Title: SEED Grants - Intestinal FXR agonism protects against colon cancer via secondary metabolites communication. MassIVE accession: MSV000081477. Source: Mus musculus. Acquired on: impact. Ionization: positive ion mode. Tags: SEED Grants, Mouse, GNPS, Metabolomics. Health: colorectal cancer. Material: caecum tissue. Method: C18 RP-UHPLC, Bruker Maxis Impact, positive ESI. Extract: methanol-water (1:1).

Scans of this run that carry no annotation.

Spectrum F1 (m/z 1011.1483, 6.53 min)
mz, rel. int.
104.107, 40
184.072, 2
459.248, 37
460.250, 6
478.329, 2
496.338, 5
510.354, 9
511.359, 2
515.311, 9
515.814, 4
518.320, 100
519.323, 19
762.983, 7
763.479, 8
763.982, 3
926.518, 4
1011.144, 16

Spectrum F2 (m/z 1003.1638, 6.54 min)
mz, rel. int.
104.107, 19
184.072, 24
459.247, 23
460.251, 5
478.329, 5
496.338, 100
497.342, 27
498.344, 4
510.353, 2
518.321, 75
519.323, 18
520.328, 3
991.670, 14
992.674, 9
993.673, 3

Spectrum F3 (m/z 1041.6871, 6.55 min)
mz, rel. int.
104.107, 14
184.072, 39
478.328, 6
496.338, 100
497.342, 24
498.346, 4
528.344, 5
546.354, 98
547.357, 26
548.361, 4
1041.685, 31

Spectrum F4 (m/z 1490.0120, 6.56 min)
mz, rel. int.
104.107, 5
184.072, 8
478.328, 3
496.339, 100
497.342, 31
498.344, 6
599.437, 3
991.670, 52
992.674, 35
993.677, 11
994.681, 2

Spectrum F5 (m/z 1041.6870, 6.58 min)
mz, rel. int.
104.108, 21
184.073, 65
185.075, 3
258.108, 2
459.247, 5
478.327, 6
485.263, 3
496.339, 100
497.341, 25
498.345, 5
518.320, 13
519.327, 4
522.355, 14
523.356, 3
528.345, 5
544.336, 9
545.342, 3
546.354, 98
547.358, 26
548.364, 5
1039.664, 3
1041.687, 23

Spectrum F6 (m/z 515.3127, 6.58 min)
mz, rel. int.
86.097, 3
104.107, 28
146.981, 17
184.073, 7
216.976, 3
313.273, 27
314.278, 2
415.224, 2
449.192, 2
459.247, 100
460.250, 6
478.329, 8
485.776, 2
515.310, 2

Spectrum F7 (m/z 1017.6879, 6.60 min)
mz, rel. int.
104.107, 6
184.072, 100
185.075, 5
478.327, 4
496.339, 71
497.342, 17
498.348, 3
518.321, 2
522.354, 49
523.358, 12
524.360, 2
1017.687, 18

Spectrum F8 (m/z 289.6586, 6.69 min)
mz, rel. int.
104.108, 23
125.000, 28
136.928, 17
149.011, 20
154.940, 11
162.944, 26
181.026, 12
184.073, 100
185.076, 11
188.924, 13
190.962, 62
196.929, 29
198.970, 16
210.967, 13
214.939, 40
216.978, 52
228.977, 35
232.953, 11
237.992, 34
240.098, 11
256.002, 54
274.012, 14

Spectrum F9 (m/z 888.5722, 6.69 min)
mz, rel. int.
104.107, 23
184.071, 7
339.289, 3
485.263, 65
486.265, 16
522.354, 6
523.364, 2
544.336, 100
545.339, 24
546.338, 7
627.536, 7
628.534, 3

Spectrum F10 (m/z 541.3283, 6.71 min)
mz, rel. int.
104.107, 22
146.981, 13
184.073, 4
339.288, 20
441.236, 3
475.213, 3
485.263, 100
486.265, 7
504.344, 7
541.328, 2

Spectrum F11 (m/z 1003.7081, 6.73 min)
mz, rel. int.
104.107, 17
184.072, 14
480.344, 16
481.346, 5
482.359, 100
483.362, 25
484.365, 3
504.344, 3
522.354, 48
523.358, 13
524.358, 2
1001.692, 3
1003.707, 14

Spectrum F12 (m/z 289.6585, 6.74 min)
mz, rel. int.
86.099, 18
104.106, 52
112.992, 23
124.997, 16
134.892, 13
149.009, 19
167.024, 21
180.908, 16
184.074, 100
190.960, 57
192.955, 20
196.931, 18
198.965, 20
214.939, 63
216.977, 38
229.986, 17
232.948, 16
237.992, 38
240.092, 15
252.954, 26
256.005, 58
274.011, 18

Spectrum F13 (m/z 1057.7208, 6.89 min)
mz, rel. int.
104.107, 31
184.073, 34
258.105, 2
492.343, 3
506.368, 2
508.376, 100
509.378, 33
510.354, 47
511.360, 13
512.359, 3
530.360, 6
531.362, 3
548.370, 70
549.372, 22
550.378, 4
570.352, 3
1055.735, 9
1057.721, 11

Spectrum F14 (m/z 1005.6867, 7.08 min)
mz, rel. int.
184.072, 100
185.073, 6
186.077, 2
487.281, 5
506.360, 4
524.369, 55
525.374, 11
526.371, 2
546.350, 19
547.355, 6

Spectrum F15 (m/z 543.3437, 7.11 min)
mz, rel. int.
104.107, 6
146.980, 26
164.992, 2
184.072, 5
211.134, 14
212.134, 7
283.261, 7
284.267, 4
285.274, 3
340.318, 27
341.307, 34
342.307, 3
459.253, 3
487.277, 100
488.283, 11
506.355, 4
540.433, 5

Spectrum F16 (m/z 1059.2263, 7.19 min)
mz, rel. int.
104.107, 17
184.073, 21
487.279, 25
488.281, 7
506.359, 6
524.370, 100
525.373, 28
526.378, 5
538.386, 3
546.352, 74
547.356, 20
548.357, 4
1047.731, 18
1048.733, 9
1049.741, 3

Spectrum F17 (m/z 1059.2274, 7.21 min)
mz, rel. int.
104.107, 18
184.072, 23
487.280, 23
488.282, 7
506.358, 6
524.370, 100
525.373, 32
526.374, 6
538.385, 4
546.352, 78
547.353, 20
548.357, 2
627.471, 2
1047.735, 16
1048.740, 7
1049.737, 3

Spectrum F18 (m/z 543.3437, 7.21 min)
mz, rel. int.
104.107, 22
146.981, 11
184.073, 2
216.977, 2
341.303, 20
487.278, 100
488.281, 7
506.357, 7
543.343, 2

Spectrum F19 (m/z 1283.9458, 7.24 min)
mz, rel. int.
104.108, 6
184.072, 100
185.075, 7
506.355, 4
524.369, 50
525.373, 12
546.355, 6
756.558, 3
757.553, 3
758.569, 12
759.574, 3
760.583, 31
761.588, 12
762.590, 2
1281.935, 6
1283.954, 16

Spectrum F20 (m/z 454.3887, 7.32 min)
mz, rel. int.
83.088, 6
85.029, 33
86.032, 10
94.076, 5
121.140, 5
144.105, 10
184.076, 17
195.152, 5
199.066, 5
227.075, 7
237.223, 5
255.167, 4
257.073, 4
257.967, 5
269.182, 5
283.187, 8
300.176, 5
339.258, 5
382.408, 5
395.315, 4
396.324, 7
454.388, 100

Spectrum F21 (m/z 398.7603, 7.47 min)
mz, rel. int.
86.098, 7
124.999, 12
163.014, 28
180.956, 7
181.027, 9
184.071, 19
198.971, 5
216.978, 6
295.191, 8
313.203, 8
314.205, 5
319.194, 19
320.199, 11
331.213, 21
332.214, 6
337.205, 100
338.204, 35
339.212, 12
342.205, 5
355.216, 24
356.212, 6
357.227, 7

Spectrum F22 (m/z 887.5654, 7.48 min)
mz, rel. int.
123.114, 3
124.994, 3
145.101, 3
161.130, 3
184.073, 56
185.079, 7
203.178, 6
204.183, 3
269.228, 6
283.017, 9
287.235, 4
341.304, 70
342.307, 8
361.271, 3
395.315, 6
603.532, 3
625.508, 5
627.534, 100
628.540, 41
629.547, 27
630.548, 4
868.535, 4

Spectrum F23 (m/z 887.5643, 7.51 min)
mz, rel. int.
95.089, 5
105.077, 3
119.085, 4
123.117, 4
157.097, 3
175.146, 4
184.072, 51
185.083, 4
203.178, 10
267.265, 6
269.227, 5
283.020, 8
341.303, 64
342.307, 12
343.315, 3
625.513, 4
626.529, 3
627.534, 100
628.539, 42
629.546, 15
630.553, 4
885.540, 4

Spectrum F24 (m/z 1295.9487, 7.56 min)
mz, rel. int.
104.107, 3
184.072, 100
185.079, 4
198.092, 2
536.408, 2
538.385, 50
539.389, 12
758.568, 39
759.571, 21
760.579, 8
1295.949, 15

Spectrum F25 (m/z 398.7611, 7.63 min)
mz, rel. int.
86.099, 4
95.086, 3
98.985, 4
124.999, 8
162.947, 3
163.014, 19
166.064, 3
181.024, 3
184.073, 13
198.967, 3
216.975, 4
224.100, 4
296.294, 6
313.205, 6
319.193, 23
320.197, 4
331.216, 7
337.204, 100
338.205, 14
339.221, 6
349.229, 3
355.215, 22

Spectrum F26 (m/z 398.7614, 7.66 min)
mz, rel. int.
95.087, 5
124.999, 15
163.015, 18
171.029, 3
181.025, 4
184.071, 15
216.981, 5
257.116, 3
296.203, 3
296.289, 6
297.303, 3
313.201, 12
319.193, 59
320.198, 7
321.211, 3
331.215, 17
337.204, 100
338.208, 21
339.219, 5
349.221, 6
355.212, 15
356.215, 3

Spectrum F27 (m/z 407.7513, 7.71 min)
mz, rel. int.
86.097, 16
124.999, 33
140.985, 20
143.001, 14
157.015, 19
163.015, 100
169.013, 14
170.995, 22
181.024, 14
184.072, 71
185.008, 27
189.004, 33
199.027, 19
225.041, 15
229.034, 15
319.195, 19
333.149, 33
334.163, 38
335.168, 72
337.203, 55
351.161, 15
355.214, 16

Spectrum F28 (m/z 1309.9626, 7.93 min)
mz, rel. int.
184.073, 100
185.075, 7
552.400, 40
553.407, 11
566.410, 3
567.432, 2
721.475, 3
758.569, 31
759.573, 13
760.570, 4
772.595, 3
780.557, 6
781.555, 3
834.598, 5
835.610, 3
1309.968, 13

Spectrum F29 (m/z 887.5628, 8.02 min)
mz, rel. int.
99.116, 3
119.086, 7
147.120, 6
173.134, 4
184.071, 78
185.072, 7
203.177, 12
267.268, 7
269.226, 5
283.023, 7
287.232, 4
341.304, 54
342.305, 9
395.313, 5
624.497, 4
627.534, 100
628.537, 48
629.541, 20
630.549, 5
758.570, 4
885.551, 3
887.552, 3

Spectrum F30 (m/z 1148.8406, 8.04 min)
mz, rel. int.
146.981, 6
184.072, 100
185.074, 9
478.321, 3
496.359, 7
497.358, 3
502.323, 3
575.508, 6
576.507, 3
597.485, 13
598.483, 5
721.476, 20
722.480, 13
723.489, 2
758.571, 34
759.576, 15
760.577, 11
780.550, 59
781.555, 19
782.569, 8
783.583, 3

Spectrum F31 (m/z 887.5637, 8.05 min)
mz, rel. int.
133.101, 3
171.121, 4
175.148, 4
184.072, 57
185.075, 4
203.177, 9
239.237, 2
247.245, 3
267.270, 3
269.226, 3
283.018, 9
341.304, 54
342.310, 13
343.262, 3
395.310, 4
396.316, 3
502.334, 4
627.536, 100
628.537, 44
629.544, 13
630.550, 3
885.541, 4

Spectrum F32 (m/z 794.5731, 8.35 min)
mz, rel. int.
146.981, 19
164.992, 3
184.072, 100
185.075, 5
589.517, 9
590.518, 4
611.499, 22
612.505, 10
613.506, 2
733.513, 3
735.490, 19
736.496, 9
737.499, 2
792.586, 3
794.567, 22

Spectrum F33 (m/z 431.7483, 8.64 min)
mz, rel. int.
86.095, 27
98.984, 14
125.000, 37
140.984, 46
142.980, 22
142.997, 14
163.015, 78
164.997, 13
166.996, 16
169.014, 12
170.994, 36
181.029, 41
182.995, 13
184.072, 100
189.003, 37
191.002, 14
205.016, 12
209.009, 27
235.024, 12
382.165, 12
383.168, 15
419.256, 27

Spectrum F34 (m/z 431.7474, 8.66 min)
mz, rel. int.
86.099, 22
125.000, 65
140.983, 36
142.983, 14
155.001, 15
163.015, 100
166.997, 27
171.028, 14
174.991, 26
176.991, 15
177.022, 14
181.022, 38
184.072, 95
191.002, 33
199.022, 15
211.005, 19
217.985, 15
223.023, 18
225.021, 18
225.039, 16
229.036, 15
419.253, 51

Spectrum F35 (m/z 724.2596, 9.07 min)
mz, rel. int.
101.070, 2
184.072, 27
185.074, 5
186.079, 3
337.271, 3
627.165, 4
667.203, 9
669.207, 4
683.231, 100
683.320, 3
684.233, 35
685.233, 53
686.231, 10
687.237, 3
703.261, 3

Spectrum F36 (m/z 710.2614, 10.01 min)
mz, rel. int.
184.072, 3
299.020, 3
333.072, 3
363.173, 3
383.079, 3
415.111, 3
433.122, 4
611.169, 3
651.207, 9
652.203, 4
653.206, 8
654.205, 3
667.236, 100
668.241, 36
669.233, 68
670.236, 19
671.220, 7
685.246, 12
686.249, 4
687.243, 5
708.264, 5
710.265, 3

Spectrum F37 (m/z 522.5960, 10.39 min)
mz, rel. int.
107.087, 1
141.015, 1
184.070, 1
225.045, 2
242.246, 1
270.313, 3
296.296, 1
337.164, 1
345.983, 1
503.502, 2
519.470, 2
520.578, 2
522.597, 100

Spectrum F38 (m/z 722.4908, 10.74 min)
mz, rel. int.
184.070, 2
383.138, 2
439.202, 25
440.207, 6
495.265, 92
496.269, 33
497.272, 6
551.327, 100
552.329, 43
553.336, 4
607.391, 77
608.397, 25
609.386, 3
663.453, 41
664.456, 18
665.455, 4
685.433, 12

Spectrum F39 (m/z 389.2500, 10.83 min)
mz, rel. int.
131.084, 7
149.023, 9
153.094, 6
183.107, 8
207.028, 6
216.097, 5
223.090, 6
225.042, 6
333.208, 7
344.075, 5
349.212, 6
351.196, 5
372.170, 5
386.276, 6
387.195, 7
387.230, 33
387.275, 27
389.250, 100

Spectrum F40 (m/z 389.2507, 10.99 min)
mz, rel. int.
165.097, 6
167.055, 8
226.066, 6
317.189, 5
386.296, 5
387.234, 30
389.248, 100

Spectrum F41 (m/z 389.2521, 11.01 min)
mz, rel. int.
129.051, 6
149.021, 6
176.067, 4
179.048, 6
271.154, 6
307.042, 5
350.070, 8
387.198, 6
387.240, 17
387.271, 27
389.249, 100

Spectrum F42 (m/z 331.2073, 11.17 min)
mz, rel. int.
105.034, 12
119.082, 6
128.983, 6
149.061, 6
208.121, 6
223.062, 6
271.149, 5
302.118, 6
329.194, 15
329.229, 25
331.208, 100

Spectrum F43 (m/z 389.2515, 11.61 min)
mz, rel. int.
125.058, 6
178.125, 5
271.157, 6
331.192, 6
386.311, 13
387.231, 36
389.248, 100

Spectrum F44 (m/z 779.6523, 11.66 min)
mz, rel. int.
97.097, 6
117.091, 7
146.982, 8
165.090, 100
166.093, 9
184.072, 18
191.095, 7
282.057, 6
299.068, 10
306.282, 6
355.065, 8
357.077, 10
360.066, 6
362.289, 6
371.106, 16
373.082, 6
387.282, 6
399.202, 7
429.373, 11
599.495, 11
714.380, 6
723.484, 15

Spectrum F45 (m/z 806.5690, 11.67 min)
mz, rel. int.
109.102, 3
124.998, 5
146.982, 5
184.073, 100
185.075, 19
355.241, 3
497.063, 3
622.490, 4
625.508, 5
640.584, 3
699.486, 3
748.482, 3
749.519, 7
750.513, 4
804.554, 3
806.564, 16

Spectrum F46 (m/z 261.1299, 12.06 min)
mz, rel. int.
122.061, 4
124.089, 4
128.052, 4
132.084, 4
146.098, 5
147.078, 4
147.106, 5
148.092, 4
150.100, 5
159.111, 4
161.097, 10
167.073, 4
173.105, 6
179.087, 4
184.105, 4
189.090, 6
218.123, 4
242.095, 4
243.082, 5
246.151, 4
259.122, 4
261.131, 100

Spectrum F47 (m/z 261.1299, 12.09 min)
mz, rel. int.
107.048, 7
118.070, 6
132.057, 6
147.057, 8
147.099, 8
148.076, 8
149.094, 6
151.060, 6
161.103, 8
162.096, 7
164.086, 6
168.084, 7
188.142, 7
189.089, 17
201.097, 6
202.096, 7
202.114, 7
203.133, 7
219.106, 7
219.133, 7
259.157, 6
261.130, 100
